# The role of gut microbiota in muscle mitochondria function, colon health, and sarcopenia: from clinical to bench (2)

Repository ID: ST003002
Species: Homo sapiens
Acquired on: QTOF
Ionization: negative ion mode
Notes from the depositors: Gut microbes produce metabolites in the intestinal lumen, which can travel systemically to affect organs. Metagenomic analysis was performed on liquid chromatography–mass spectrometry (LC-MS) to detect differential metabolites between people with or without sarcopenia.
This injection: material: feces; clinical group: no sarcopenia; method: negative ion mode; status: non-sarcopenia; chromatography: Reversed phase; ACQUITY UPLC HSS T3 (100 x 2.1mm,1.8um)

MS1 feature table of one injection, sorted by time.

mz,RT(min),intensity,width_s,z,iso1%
229.065,2.91,6.3e2,5,-,-
575.215,2.91,5.7e2,2,-,-
359.077,2.92,4.4e2,6,-,-
121.029,2.93,1.0e3,5,-,-
263.056,2.94,1.1e3,3,-,-
264.004,2.94,5.4e2,3,-,-
267.066,2.94,4.7e2,10,-,-
97.960,2.94,3.3e2,3,-,-
279.971,2.94,3.1e2,3,-,-
119.036,2.94,3.1e2,6,-,-
435.080,2.95,1.4e3,2,-,-
144.045,2.95,1.3e3,3,-,-
222.040,2.95,1.2e3,3,-,-
537.962,2.95,1.0e3,2,-,-
242.022,2.95,6.9e2,3,-,-
304.015,2.95,6.7e2,3,-,-
178.051,2.95,6.6e2,3,-,-
119.050,2.95,6.5e2,2,-,-
344.182,2.95,4.3e2,3,-,-
176.035,2.95,3.6e2,3,-,-
132.046,2.96,1.1e3,3,-,-
118.030,2.96,1.0e3,2,-,-
325.995,2.96,9.2e2,3,-,-
120.046,2.96,8.4e2,3,-,-
539.960,2.96,7.3e2,2,-,-
429.094,2.96,7.1e2,2,-,-
573.199,2.96,6.4e2,3,-,-
291.023,2.96,6.3e2,3,-,-
306.989,2.96,6.0e2,2,-,-
330.911,2.96,5.9e2,3,-,-
348.952,2.96,4.1e2,2,-,-
117.035,2.96,4.0e2,2,-,-
244.023,2.96,3.7e2,2,-,-
181.015,2.97,5.2e2,12,-,-
419.133,2.97,4.7e2,3,-,-
437.145,2.97,3.6e2,5,-,-
557.204,2.98,1.4e3,3,-,-
201.077,2.98,4.9e2,2,-,-
119.018,2.98,4.8e2,3,-,-
455.097,2.98,4.3e2,10,-,-
236.092,2.99,7.4e2,3,-,-
243.172,3.00,1.3e3,3,-,-
423.129,3.00,1.0e3,4,-,-
222.952,3.00,3.5e2,3,-,-
246.135,3.01,5.2e2,2,-,-
393.894,3.01,3.8e2,10,-,-
319.083,3.02,4.1e2,7,-,-
124.017,3.02,7.4e2,5,-,-
307.895,3.02,5.5e2,5,-,-
309.891,3.02,3.2e2,4,-,-
268.059,3.03,9.0e2,4,-,-
359.040,3.03,7.0e2,4,-,-
346.093,3.03,6.4e2,3,-,-
303.032,3.03,6.2e2,3,-,-
403.934,3.03,4.8e2,2,-,-
265.084,3.03,4.3e2,2,-,-
267.088,3.03,3.8e2,2,-,-
529.153,3.03,3.4e2,2,-,-
244.029,3.04,1.0e3,5,-,-
203.093,3.04,7.2e2,2,-,-
241.041,3.04,5.6e2,3,-,-
251.098,3.04,5.0e2,2,-,-
347.113,3.04,4.8e2,12,-,-
82.071,3.04,4.6e2,2,-,-
203.832,3.04,3.1e2,20,-,-
348.109,3.05,6.0e2,4,-,-
344.182,3.06,7.6e2,3,-,-
181.050,3.06,6.2e2,3,-,-
363.117,3.07,5.3e2,4,-,-
243.124,3.07,5.1e2,8,-,-
333.025,3.07,2.7e2,3,-,-
179.841,3.07,4.4e2,23,-,-
419.133,3.07,3.8e2,2,-,-
405.118,3.07,3.4e2,3,-,-
287.056,3.07,3.2e2,2,-,-
345.097,3.07,2.7e2,3,-,-
449.912,3.08,1.1e3,3,-,-
352.067,3.08,1.0e3,3,-,-
451.909,3.08,8.5e2,3,-,-
97.066,3.08,5.7e2,3,-,-
349.091,3.08,5.4e2,2,-,-
407.133,3.08,4.3e2,3,-,-
334.056,3.08,3.8e2,3,-,-
115.077,3.08,3.5e2,2,-,-
273.124,3.09,6.6e2,2,-,-
197.903,3.09,2.9e2,4,-,-
137.025,3.10,5.6e2,8,-,-
277.155,3.10,4.1e2,2,-,-
129.056,3.10,2.5e2,2,-,-
187.098,3.11,4.4e2,44,-,-
109.030,3.11,4.2e2,4,-,-
117.020,3.11,3.6e2,19,-,-
151.040,3.12,1.3e3,3,-,-
107.051,3.12,4.9e2,3,-,-
399.039,3.12,4.9e2,2,-,-
311.881,3.12,4.2e2,2,-,-
237.125,3.12,3.7e2,2,-,-
115.040,3.12,2.4e2,3,-,-
225.928,3.12,8.5e2,18,-,-
291.988,3.12,2.8e2,10,-,-
